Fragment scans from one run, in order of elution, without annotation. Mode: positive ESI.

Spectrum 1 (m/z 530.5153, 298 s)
          Peak            m/z  intensité (%)
--------------------------------------------
             1        322.133            100
             2        454.933             75
             3        519.015             75
             4        383.258             73
             5        314.228             67
             6        528.008             66
             7        426.886             61
             8        383.924             60
             9        415.810             59
            10        505.538             59

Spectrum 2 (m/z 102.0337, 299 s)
          Peak            m/z  intensité (%)
--------------------------------------------
             1         88.023            100
             2         79.017             73
             3         97.030             24
             4        100.033             17
             5         89.026             16
             6         91.028             16
             7         98.030             15
             8         88.108              4
             9         84.960              4

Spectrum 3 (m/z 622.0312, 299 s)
          Peak            m/z  intensité (%)
--------------------------------------------
             1        622.032            100
             2        243.948             32
             3        506.862             30
             4        396.966             28
             5        530.945             27
             6        187.013             26
             7        388.824             25
             8        265.164             24
             9        290.994             24
            10        415.073             23

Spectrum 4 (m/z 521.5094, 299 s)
          Peak            m/z  intensité (%)
--------------------------------------------
             1        507.505            100
             2        396.095             70
             3        283.805             56
             4        438.033             55
             5        395.901             54
             6        205.129             49
             7        353.339             43
             8        374.874             42
             9        392.129             42
            10        478.698             42

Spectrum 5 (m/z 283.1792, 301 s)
          Peak            m/z  intensité (%)
--------------------------------------------
             1        223.148            100
             2        179.125             66
             3        205.001             64
             4        249.249             54
             5        229.975             53
             6        275.737             53
             7        170.079             50
             8        180.110             50
             9        187.000             44
            10        117.093             43

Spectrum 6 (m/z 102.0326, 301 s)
          Peak            m/z  intensité (%)
--------------------------------------------
             1         88.023            100
             2         97.027             58
             3         79.019             57
             4        102.029             39
             5         84.959             35
             6         87.979             28
             7        100.034              5

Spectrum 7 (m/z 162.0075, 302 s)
          Peak            m/z  intensité (%)
--------------------------------------------
             1        162.004            100
             2        143.996             92
             3        152.058             65
             4        139.980             42
             5         84.960             40
             6        138.980             37
             7        144.990             34

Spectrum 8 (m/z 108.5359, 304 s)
          Peak            m/z  intensité (%)
--------------------------------------------
             1         97.026            100
             2         88.018             98
             3         90.904             80
             4         96.009             80
             5         81.957             59
             6         98.012             47
             7         98.971             38

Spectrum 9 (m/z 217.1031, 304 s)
          Peak            m/z  intensité (%)
--------------------------------------------
             1        217.104            100
             2        158.077             33
             3        154.986             32
             4         97.992             29
             5        129.987             29
             6        194.944             27
             7        194.081             26
             8        192.975             20
             9        150.009             20
            10        199.163             20

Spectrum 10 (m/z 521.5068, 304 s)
          Peak            m/z  intensité (%)
--------------------------------------------
             1        498.503            100
             2        507.257             45
             3        357.076             44
             4        379.981             44
             5        395.428             43
             6        441.210             41
             7        482.051             41
             8        389.119             39
             9        229.922             38
            10        286.852             38

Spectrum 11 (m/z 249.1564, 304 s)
          Peak            m/z  intensité (%)
--------------------------------------------
             1        136.072            100
             2        137.078             43
             3        228.120             32
             4        154.017             31
             5        145.013             30
             6        230.039             30
             7        207.083             26
             8        137.962             25
             9        176.062             25
            10        217.068             22

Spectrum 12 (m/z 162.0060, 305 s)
          Peak            m/z  intensité (%)
--------------------------------------------
             1        139.979            100
             2         84.959             92
             3        121.971             69
             4        162.009             66
             5        116.002             60
             6        160.001             58
             7        105.036             57
             8        146.829             57
             9        144.992             56
            10        149.975             44

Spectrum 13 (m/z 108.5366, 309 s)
          Peak            m/z  intensité (%)
--------------------------------------------
             1        104.025            100
             2         78.001             76
             3         87.002             74
             4         97.025             70
             5        107.035             67
             6         98.028             57
             7         98.012             53
             8         82.012             52
             9        100.881             38
            10         90.946             33

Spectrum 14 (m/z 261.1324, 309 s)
          Peak            m/z  intensité (%)
--------------------------------------------
             1        261.130            100
             2        217.122             49
             3        251.082             40
             4        240.010             39
             5        175.105             35
             6        221.007             35
             7        237.979             35
             8        119.957             33
             9        234.973             33
            10        143.994             31

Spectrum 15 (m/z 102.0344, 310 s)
          Peak            m/z  intensité (%)
--------------------------------------------
             1         88.023            100
             2         79.020             65
             3         97.029             49
             4         88.000             23
             5         91.025             21
             6         84.960             20
             7        100.032             20
             8         90.022             15
             9         92.093             12
            10         81.956              5

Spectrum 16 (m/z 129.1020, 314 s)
          Peak            m/z  intensité (%)
--------------------------------------------
             1        129.103            100
             2        112.058             44
             3        127.012             36
             4        111.963             16

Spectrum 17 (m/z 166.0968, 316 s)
          Peak            m/z  intensité (%)
--------------------------------------------
             1        124.087            100
             2         84.957             80
             3        166.100             80
             4        144.957             43
             5        143.998             40
             6        125.990             38
             7        131.023             36
             8        162.004             34
             9        150.061             32
            10        125.070             31

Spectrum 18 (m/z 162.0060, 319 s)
          Peak            m/z  intensité (%)
--------------------------------------------
             1        139.982            100
             2        101.096             76
             3        129.027             64
             4         97.991             50
             5        139.057             46
             6        135.081             32
             7        142.971             30
             8        140.029             28
             9        141.085             13
            10        137.854              5

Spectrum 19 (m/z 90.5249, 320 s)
          Peak            m/z  intensité (%)
--------------------------------------------
             1         88.021            100
             2         82.015             50
             3         79.020             47
             4         88.526             43
             5         79.865             23
             6         76.646              4

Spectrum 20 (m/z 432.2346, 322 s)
          Peak            m/z  intensité (%)
--------------------------------------------
             1        119.084            100
             2        415.207             83
             3        135.080             57
             4        416.210             24
             5        129.052             20
             6        107.085             16
             7        300.107             16
             8        367.153             15
             9        120.087             14
            10        367.653             14

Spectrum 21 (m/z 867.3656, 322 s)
          Peak            m/z  intensité (%)
--------------------------------------------
             1        453.164            100
             2        454.167             44
             3        455.167             22
             4        340.897              4
             5        437.191              4
             6        813.754              4
             7        452.858              4
             8        140.045              4
             9        453.232              4
            10        455.763              4

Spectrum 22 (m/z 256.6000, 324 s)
          Peak            m/z  intensité (%)
--------------------------------------------
             1        236.083            100
             2        235.045             74
             3        216.966             70
             4        180.013             69
             5        228.147             68
             6        113.977             64
             7        224.111             64
             8        214.124             61
             9        245.091             59
            10        222.005             58

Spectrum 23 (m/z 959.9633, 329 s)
          Peak            m/z  intensité (%)
--------------------------------------------
             1        959.968            100
             2        806.018             31
             3        414.933             29
             4        493.017             28
             5        628.820             25
             6        687.263             25
             7        388.979             24
             8        746.640             24
             9        770.045             23
            10        407.045             23

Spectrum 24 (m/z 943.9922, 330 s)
          Peak            m/z  intensité (%)
--------------------------------------------
             1        943.987            100
             2        432.902             31
             3        136.072             26
             4        321.932             26
             5        752.671             26
             6        712.185             25
             7        750.785             25
             8        443.205             24
             9        438.938             23
            10        648.799             22

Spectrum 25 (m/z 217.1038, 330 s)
          Peak            m/z  intensité (%)
--------------------------------------------
             1        217.106            100
             2         80.946             40
             3        159.090             34
             4        160.994             31
             5        199.995             30
             6        214.129             29
             7        176.950             26
             8        198.993             24
             9        195.000             23
            10        169.988             22

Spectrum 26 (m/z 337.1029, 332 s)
          Peak            m/z  intensité (%)
--------------------------------------------
             1        337.100            100
             2        279.066             62
             3        106.063             61
             4        308.021             59
             5        296.147             55
             6        294.980             54
             7        278.173             49
             8        324.145             46
             9        169.190             45
            10        335.224             45

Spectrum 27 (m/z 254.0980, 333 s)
          Peak            m/z  intensité (%)
--------------------------------------------
             1        172.097            100
             2        211.972            100
             3        191.074             92
             4        229.997             92
             5         87.041             80
             6        212.071             78
             7        230.909             72
             8        134.961             65
             9        214.854             63
            10        179.980             58

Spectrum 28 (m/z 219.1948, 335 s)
          Peak            m/z  intensité (%)
--------------------------------------------
             1        219.196            100
             2        101.095             82
             3        133.029             50
             4        105.037             44
             5        177.038             43
             6         83.085             42
             7         89.058             42
             8        175.012             38
             9        187.073             38
            10        101.954             36

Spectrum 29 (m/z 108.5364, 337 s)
          Peak            m/z  intensité (%)
--------------------------------------------
             1         98.510            100
             2        100.520             65
             3         99.504             58
             4         99.736             58
             5         99.339             52
             6         99.674             46
             7        104.036             46
             8        106.023             16

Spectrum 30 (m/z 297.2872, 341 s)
          Peak            m/z  intensité (%)
--------------------------------------------
             1        297.291            100
             2        184.112             56
             3        194.054             47
             4        245.018             46
             5        265.146             46
             6        253.003             44
             7        258.248             44
             8        211.111             43
             9        139.151             42
            10        223.088             39

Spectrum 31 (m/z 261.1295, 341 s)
          Peak            m/z  intensité (%)
--------------------------------------------
             1        261.133            100
             2        203.020             30
             3        105.947             29
             4        174.006             29
             5        220.061             27
             6        114.093             25
             7        222.006             25
             8        184.104             21
             9        259.127             21
            10        243.143             21

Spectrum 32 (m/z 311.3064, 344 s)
          Peak            m/z  intensité (%)
--------------------------------------------
             1        311.305            100
             2        308.072             64
             3        309.193             63
             4        309.246             57
             5        165.035             56
             6        253.139             54
             7        229.037             52
             8        193.119             51
             9        144.990             42
            10        197.071             40

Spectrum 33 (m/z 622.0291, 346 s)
          Peak            m/z  intensité (%)
--------------------------------------------
             1        622.032            100
             2        170.056             50
             3        507.116             48
             4        369.156             47
             5        358.872             44
             6        585.141             43
             7        199.058             42
             8        203.986             41
             9        273.894             41
            10        334.931             41

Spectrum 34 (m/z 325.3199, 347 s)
          Peak            m/z  intensité (%)
--------------------------------------------
             1        325.322            100
             2        165.965             46
             3        240.148             40
             4        265.211             38
             5        113.093             38
             6        182.097             37
             7        195.008             36
             8        153.170             35
             9        179.104             35
            10        285.279             35

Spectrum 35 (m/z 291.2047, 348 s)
          Peak            m/z  intensité (%)
--------------------------------------------
             1        219.172            100
             2        212.018             12
             3        150.009             11
             4        211.098             11
             5        214.084             11
             6        199.003             11
             7        220.181             11
             8        275.065              9
             9        215.203              8
            10        203.147              8

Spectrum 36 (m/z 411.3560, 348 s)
          Peak            m/z  intensité (%)
--------------------------------------------
             1        411.357            100
             2        376.323             34
             3        350.333             31
             4        332.126             31
             5         96.092             29
             6        182.966             29
             7        348.323             27
             8        147.125             26
             9        304.257             25
            10        224.071             24

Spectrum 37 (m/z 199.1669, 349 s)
          Peak            m/z  intensité (%)
--------------------------------------------
             1        185.974            100
             2        163.147             94
             3        130.972             85
             4        181.155             85
             5        184.030             84
             6        159.967             78
             7        186.091             78
             8         85.104             71
             9        167.119             69
            10        176.978             69

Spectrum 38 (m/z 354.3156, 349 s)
          Peak            m/z  intensité (%)
--------------------------------------------
             1        319.949            100
             2        180.172             90
             3        270.151             90
             4        283.169             90
             5        271.148             86
             6        331.188             86
             7        163.078             84
             8        245.011             81
             9        267.029             81
            10        219.099             79

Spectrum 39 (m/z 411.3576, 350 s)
          Peak            m/z  intensité (%)
--------------------------------------------
             1        411.359            100
             2        393.358             32
             3        363.340             20
             4        109.101             20
             5        224.203             20
             6        218.098             19
             7        243.909             19
             8        181.164             17
             9        203.886             16
            10        344.956             16

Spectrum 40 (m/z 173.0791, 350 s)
          Peak            m/z  intensité (%)
--------------------------------------------
             1        173.080            100
             2        127.991             86
             3        136.932             83
             4        160.079             73
             5        114.088             71
             6        150.012             55
             7        115.100             53
             8        149.946             52
             9        128.987             47
            10        133.926             42

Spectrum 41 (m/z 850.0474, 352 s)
          Peak            m/z  intensité (%)
--------------------------------------------
             1        808.008            100
             2        808.992             38
             3        583.978             37
             4        577.849             34
             5        471.974             33
             6        287.892             31
             7        297.926             31
             8        418.819             30
             9        385.959             29
            10        196.104             29

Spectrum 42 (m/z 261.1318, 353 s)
          Peak            m/z  intensité (%)
--------------------------------------------
             1        261.129            100
             2        247.002             24
             3         84.960             23
             4        225.136             22
             5        109.104             20
             6        168.078             19
             7        184.098             19
             8        172.927             18
             9        185.101             17
            10        217.998             17

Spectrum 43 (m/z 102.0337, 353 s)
          Peak            m/z  intensité (%)
--------------------------------------------
             1         88.023            100
             2         79.018             50
             3         97.028             27
             4         90.019             21
             5         88.042             18
             6         84.956             15
             7        100.033             12
             8         92.093             11
             9         89.965             10
            10         95.031              8

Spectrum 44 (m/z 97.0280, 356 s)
          Peak            m/z  intensité (%)
--------------------------------------------
             1         97.513            100

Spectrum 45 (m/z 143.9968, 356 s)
          Peak            m/z  intensité (%)
--------------------------------------------
             1        121.967            100
             2        143.998             92
             3        131.956             83
             4        116.983             67
             5        122.019             65
             6        125.097             60
             7        125.984             59
             8        104.008             55
             9         84.958             53
            10         97.989             46

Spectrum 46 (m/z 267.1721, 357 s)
          Peak            m/z  intensité (%)
--------------------------------------------
             1        155.055            100
             2         98.982             89
             3        204.105             48
             4        258.006             48
             5         87.040             42
             6        172.094             41
             7        251.201             40
             8        249.189             38
             9        249.223             37
            10        112.077             36

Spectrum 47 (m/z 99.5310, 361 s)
          Peak            m/z  intensité (%)
--------------------------------------------
             1         97.031            100
             2         94.025             50
             3         88.026             48
             4         96.009             43
             5         98.024             36

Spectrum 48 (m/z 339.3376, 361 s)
          Peak            m/z  intensité (%)
--------------------------------------------
             1        339.340            100
             2        278.943             92
             3        317.326             77
             4         81.069             68
             5        318.659             64
             6        228.912             58
             7        167.049             57
             8        196.096             57
             9        226.257             54
            10        241.222             54

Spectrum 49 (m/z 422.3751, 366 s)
          Peak            m/z  intensité (%)
--------------------------------------------
             1        422.374            100
             2        376.324             80
             3        393.345             50
             4        348.330             40
             5        169.134             28
             6        192.176             28
             7        325.248             27
             8        382.903             26
             9        350.337             24
            10        257.081             24

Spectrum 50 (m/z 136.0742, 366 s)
          Peak            m/z  intensité (%)
--------------------------------------------
             1        136.074            100
             2        114.024             30
             3        109.075             27
             4        124.087             26

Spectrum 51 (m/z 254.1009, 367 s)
          Peak            m/z  intensité (%)
--------------------------------------------
             1        172.100            100
             2        254.100             91
             3        232.026             42
             4        133.088             40
             5        250.946             40
             6        136.008             37
             7        174.169             33
             8        153.124             30
             9         87.038             28
            10        189.134             28

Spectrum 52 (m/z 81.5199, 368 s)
          Peak            m/z  intensité (%)
--------------------------------------------
             1         79.013            100

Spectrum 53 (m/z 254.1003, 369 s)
          Peak            m/z  intensité (%)
--------------------------------------------
             1        172.094            100
             2        212.017             49
             3        225.128             46
             4        242.140             44
             5        183.118             43
             6        212.947             32
             7        133.088             30
             8        227.056             30
             9        196.985             28
            10        140.041             27

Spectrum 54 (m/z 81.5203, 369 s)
          Peak            m/z  intensité (%)
--------------------------------------------
             1         79.015            100

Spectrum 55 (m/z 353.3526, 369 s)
          Peak            m/z  intensité (%)
--------------------------------------------
             1        353.353            100
             2         95.086             54
             3        115.058             49
             4        109.104             44
             5        331.310             42
             6        172.094             41
             7        252.037             41
             8        313.288             40
             9        255.235             39
            10        316.954             39

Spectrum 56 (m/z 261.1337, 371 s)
          Peak            m/z  intensité (%)
--------------------------------------------
             1        261.133            100
             2        186.125             38
             3        220.018             35
             4        237.011             22
             5        234.157             20
             6        170.991             20
             7        174.894             18
             8        134.999             17
             9        203.042             17
            10        165.115             15

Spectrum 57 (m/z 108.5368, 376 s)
          Peak            m/z  intensité (%)
--------------------------------------------
             1         98.513            100
             2         97.515             52
             3         98.012             50
             4        105.586             15
             5         97.586              7

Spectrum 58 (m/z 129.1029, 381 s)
          Peak            m/z  intensité (%)
--------------------------------------------
             1        129.105            100
             2         86.962             38

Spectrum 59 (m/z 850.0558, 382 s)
          Peak            m/z  intensité (%)
--------------------------------------------
             1        808.010            100
             2        405.966             59
             3        724.035             58
             4        175.993             51
             5        747.102             50
             6        802.946             49
             7        636.828             47
             8        409.946             46
             9        384.190             44
            10        228.913             42

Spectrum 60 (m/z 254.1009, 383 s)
          Peak            m/z  intensité (%)
--------------------------------------------
             1        172.098            100
             2         87.046             42
             3        107.971             36
             4        168.061             35
             5        215.138             35
             6        231.988             35
             7        214.128             33
             8        105.964             32
             9        173.100             32
            10        236.212             32

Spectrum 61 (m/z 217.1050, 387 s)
          Peak            m/z  intensité (%)
--------------------------------------------
             1        217.102            100
             2        174.996             26
             3        201.183             26
             4        142.020             24
             5        107.964             23
             6        195.111             21
             7         97.990             21
             8        142.055             20
             9        201.141             19
            10        183.101             14

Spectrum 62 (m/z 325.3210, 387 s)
          Peak            m/z  intensité (%)
--------------------------------------------
             1        325.321            100
             2        217.104             23
             3        243.978             17
             4        285.276             17
             5        308.310             17
             6        111.134             16
             7        282.292             16
             8        130.087             15
             9        265.264             15
            10        111.117             15

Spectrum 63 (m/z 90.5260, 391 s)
          Peak            m/z  intensité (%)
--------------------------------------------
             1         79.019            100
             2         88.024             75
             3         90.528             43
             4         83.408              9

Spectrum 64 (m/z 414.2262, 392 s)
          Peak            m/z  intensité (%)
--------------------------------------------
             1        301.142            100
             2        223.178             45
             3        302.141             42
             4        201.173             41
             5        389.122             41
             6        322.975             40
             7        295.963             39
             8        389.153             39
             9        239.949             37
            10        236.151             35

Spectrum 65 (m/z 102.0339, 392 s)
          Peak            m/z  intensité (%)
--------------------------------------------
             1         97.029            100
             2         88.023             87
             3         79.019             57
             4         84.958             29
             5         88.104              9

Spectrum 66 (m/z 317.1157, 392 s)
          Peak            m/z  intensité (%)
--------------------------------------------
             1        251.132            100
             2        275.097             98
             3        149.062             91
             4        217.201             86
             5        283.259             86
             6        277.112             77
             7        291.150             62
             8        293.070             59
             9         80.948             53
            10        219.178             52

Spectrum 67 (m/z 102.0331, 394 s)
          Peak            m/z  intensité (%)
--------------------------------------------
             1         88.023            100
             2         79.018             82
             3         97.028             54
             4        100.034             34
             5         91.030             29
             6         99.891              8

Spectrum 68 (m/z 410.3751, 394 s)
          Peak            m/z  intensité (%)
--------------------------------------------
             1        410.376            100
             2        135.121             56
             3        267.903             55
             4        130.101             48
             5        253.944             48
             6        153.045             43
             7        331.303             43
             8        376.330             43
             9        350.887             40
            10        365.353             40

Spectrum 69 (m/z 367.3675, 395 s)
          Peak            m/z  intensité (%)
--------------------------------------------
             1        367.370            100
             2        223.204             78
             3        243.100             76
             4         75.057             74
             5        320.151             74
             6        246.959             68
             7        326.101             68
             8        365.390             68
             9        354.149             67
            10        254.102             65

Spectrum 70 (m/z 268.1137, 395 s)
          Peak            m/z  intensité (%)
--------------------------------------------
             1        268.117            100
             2        222.139             80
             3        186.113             73
             4        139.078             66
             5        226.134             63
             6        220.105             58
             7        212.141             57
             8        228.024             56
             9        124.990             55
            10        133.081             53

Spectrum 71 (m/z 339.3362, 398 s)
          Peak            m/z  intensité (%)
--------------------------------------------
             1        339.337            100
             2        337.097             27
             3        212.237             24
             4        285.290             24
             5        296.322             24
             6        319.156             24
             7        295.296             22
             8        337.133             22
             9        168.184             21
            10        279.005             20

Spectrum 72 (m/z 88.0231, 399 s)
          Peak            m/z  intensité (%)
--------------------------------------------
             1         88.024            100
             2         76.513             53

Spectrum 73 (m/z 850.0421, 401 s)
          Peak            m/z  intensité (%)
--------------------------------------------
             1        808.002            100
             2        675.966             86
             3        765.231             60
             4        594.028             59
             5        228.907             55
             6        323.125             52
             7        809.026             52
             8        277.957             51
             9        671.377             50
            10        710.649             47

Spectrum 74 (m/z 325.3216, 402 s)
          Peak            m/z  intensité (%)
--------------------------------------------
             1        325.323            100
             2         97.103             45
             3        283.259             39
             4        279.108             35
             5         76.079             32
             6        307.273             32
             7        177.167             28
             8        265.105             26
             9        286.271             25
            10        323.249             25

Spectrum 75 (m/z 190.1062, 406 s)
          Peak            m/z  intensité (%)
--------------------------------------------
             1        146.991            100
             2        149.973             88
             3        161.067             84
             4         87.045             78
             5        149.071             78
             6        190.105             70
             7        119.050             68
             8        149.949             63
             9        130.087             59
            10        178.905             47

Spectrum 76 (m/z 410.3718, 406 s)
          Peak            m/z  intensité (%)
--------------------------------------------
             1        410.374            100
             2        177.120             45
             3        179.097             41
             4        375.253             36
             5        113.070             35
             6        277.211             35
             7        392.304             34
             8        280.241             33
             9        114.087             31
            10        393.338             29

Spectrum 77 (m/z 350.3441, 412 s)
          Peak            m/z  intensité (%)
--------------------------------------------
             1        350.342            100
             2        107.971             32
             3        282.956             30
             4        155.129             29
             5        132.988             28
             6        125.102             26
             7        207.953             26
             8        303.001             26
             9        123.122             24
            10        207.217             22

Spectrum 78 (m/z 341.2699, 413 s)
          Peak            m/z  intensité (%)
--------------------------------------------
             1        341.271            100
             2        301.700             19
             3        242.147             18
             4        271.122             15
             5        272.138             15
             6        325.328             15
             7        183.119             14
             8        265.162             13
             9        291.993             12
            10        193.975             12

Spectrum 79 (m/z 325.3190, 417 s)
          Peak            m/z  intensité (%)
--------------------------------------------
             1        325.323            100
             2        269.222             41
             3        210.144             40
             4        212.141             40
             5         98.872             39
             6        106.965             37
             7        249.266             35
             8        266.206             33
             9        267.115             33
            10        263.279             32

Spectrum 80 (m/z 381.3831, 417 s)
          Peak            m/z  intensité (%)
--------------------------------------------
             1        338.343            100
             2        215.070             70
             3        198.875             68
             4         97.097             61
             5        129.052             59
             6         90.978             51
             7        164.927             51
             8        342.148             51
             9        324.172             47
            10        205.080             46

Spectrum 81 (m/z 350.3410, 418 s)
          Peak            m/z  intensité (%)
--------------------------------------------
             1        350.341            100
             2        304.267             57
             3        264.920             34
             4        137.132             31
             5        145.117             28
             6        233.172             28
             7        122.036             27
             8        151.149             27
             9        263.140             26
            10        269.101             25

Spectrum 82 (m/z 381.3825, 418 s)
          Peak            m/z  intensité (%)
--------------------------------------------
             1        381.383            100
             2        280.298             22
             3        348.306             22
             4        352.269             21
             5        310.012             20
             6        162.098             19
             7        366.337             19
             8        379.408             18
             9        157.971             18
            10        314.202             18

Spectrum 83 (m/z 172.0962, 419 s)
          Peak            m/z  intensité (%)
--------------------------------------------
             1        130.988            100
             2        114.091             92
             3        129.935             55

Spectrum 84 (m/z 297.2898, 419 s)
          Peak            m/z  intensité (%)
--------------------------------------------
             1        297.287            100
             2        263.237             60
             3        103.073             39
             4        261.218             36
             5        233.898             35
             6        185.006             33
             7        281.301             33
             8        214.141             33
             9        216.867             33
            10        224.078             33

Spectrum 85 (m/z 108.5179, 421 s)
          Peak            m/z  intensité (%)
--------------------------------------------
             1        108.083            100
             2        107.967             82

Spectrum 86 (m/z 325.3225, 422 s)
          Peak            m/z  intensité (%)
--------------------------------------------
             1        325.319            100
             2        285.177             48
             3        323.176             39
             4        163.156             35
             5        227.212             35
             6        239.130             33
             7        184.893             33
             8        294.293             32
             9        241.223             30
            10        279.089             30

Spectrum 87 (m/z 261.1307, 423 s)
          Peak            m/z  intensité (%)
--------------------------------------------
             1        261.129            100
             2        175.086             41
             3        201.935             39
             4         88.121             38
             5        222.997             32
             6        200.128             31
             7        240.010             30
             8        175.107             26
             9        186.114             26
            10        117.001             24

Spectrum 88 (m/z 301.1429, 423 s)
          Peak            m/z  intensité (%)
--------------------------------------------
             1         97.101            100
             2        259.164             97
             3        167.183             93
             4        235.239             88
             5        245.232             85
             6        261.203             78
             7         89.057             77
             8        216.920             77
             9        184.175             75
            10        283.174             73

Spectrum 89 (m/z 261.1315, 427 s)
          Peak            m/z  intensité (%)
--------------------------------------------
             1        261.134            100
             2        168.074             33
             3        214.978             33
             4        177.012             32
             5        227.177             32
             6        163.077             29
             7        175.110             28
             8        222.004             28
             9        114.062             26
            10        144.001             22

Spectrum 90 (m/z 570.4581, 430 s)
          Peak            m/z  intensité (%)
--------------------------------------------
             1        570.457            100
             2        554.433             89
             3        243.082             56
             4        131.069             51
             5        553.424             47
             6        321.929             43
             7        397.056             43
             8        261.123             41
             9        177.107             41
            10        371.121             41

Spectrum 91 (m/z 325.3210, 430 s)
          Peak            m/z  intensité (%)
--------------------------------------------
             1        325.320            100
             2        211.095             34
             3        294.225             31
             4        221.879             31
             5        270.798             30
             6        323.302             27
             7        239.219             27
             8        279.105             27
             9        297.110             27
            10        221.222             25

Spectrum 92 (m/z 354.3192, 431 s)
          Peak            m/z  intensité (%)
--------------------------------------------
             1        331.301            100
             2        354.319             80
             3        154.105             40
             4        133.087             38
             5        153.100             33
             6        239.236             32
             7        285.174             31
             8        334.337             31
             9        313.286             30
            10        113.075             29

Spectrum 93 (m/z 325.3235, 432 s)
          Peak            m/z  intensité (%)
--------------------------------------------
             1        325.326            100
             2        149.101             36
             3         80.953             35
             4        173.138             29
             5        253.939             28
             6        285.258             27
             7        163.139             26
             8        143.975             25
             9        285.285             25
            10        284.295             24

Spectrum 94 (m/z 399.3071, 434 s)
          Peak            m/z  intensité (%)
--------------------------------------------
             1        399.308            100
             2        135.008             12
             3        381.378             12
             4        397.170             10
             5        295.880              8
             6        339.198              8
             7        313.945              7
             8        325.846              7
             9        295.193              7
            10        214.126              7

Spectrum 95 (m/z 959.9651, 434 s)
          Peak            m/z  intensité (%)
--------------------------------------------
             1        959.951            100
             2        198.066             66
             3        267.093             66
             4        873.512             57
             5        533.865             53
             6        578.106             53
             7        222.148             50
             8        894.246             50
             9        843.275             49
            10        424.284             47

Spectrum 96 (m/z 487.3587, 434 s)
          Peak            m/z  intensité (%)
--------------------------------------------
             1        487.360            100
             2        172.888             21
             3        322.281             16
             4        186.097             15
             5        158.959             15
             6        301.136             15
             7        133.083             14
             8        467.358             14
             9        485.109             14
            10        485.751             14

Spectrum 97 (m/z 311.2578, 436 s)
          Peak            m/z  intensité (%)
--------------------------------------------
             1        107.967            100
             2        309.284             89
             3        311.255             86
             4        243.066             62
             5        265.057             60
             6         97.099             58
             7        158.101             53
             8        254.098             52
             9        288.932             46
            10        229.158             44

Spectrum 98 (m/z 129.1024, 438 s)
          Peak            m/z  intensité (%)
--------------------------------------------
             1        129.102            100
             2        128.066             34
             3        129.051             28

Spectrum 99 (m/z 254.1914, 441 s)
          Peak            m/z  intensité (%)
--------------------------------------------
             1        254.191            100
             2        172.098             16
             3        170.095             11
             4        196.114              8
             5        203.240              7
             6        230.917              6
             7        169.088              6
             8        212.149              6
             9        230.983              6
            10        153.124              5

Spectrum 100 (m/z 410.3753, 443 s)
          Peak            m/z  intensité (%)
--------------------------------------------
             1        410.378            100
             2        348.323             70
             3        143.115             65
             4        177.171             65
             5        212.061             55
             6        377.314             55
             7        351.253             53
             8         80.948             52
             9        303.301             52
            10        365.339             49

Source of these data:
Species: Pan troglodytes
Instrument: maXis
Preparation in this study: Skin swabs extracted; C18 reversed-phase LC-MS/MS, positive mode, maXis qTOF.
This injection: material: skin swab; method: C18 reversed-phase, positive mode, maXis
Project: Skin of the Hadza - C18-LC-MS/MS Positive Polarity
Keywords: food, honey, plants, environment
Accession: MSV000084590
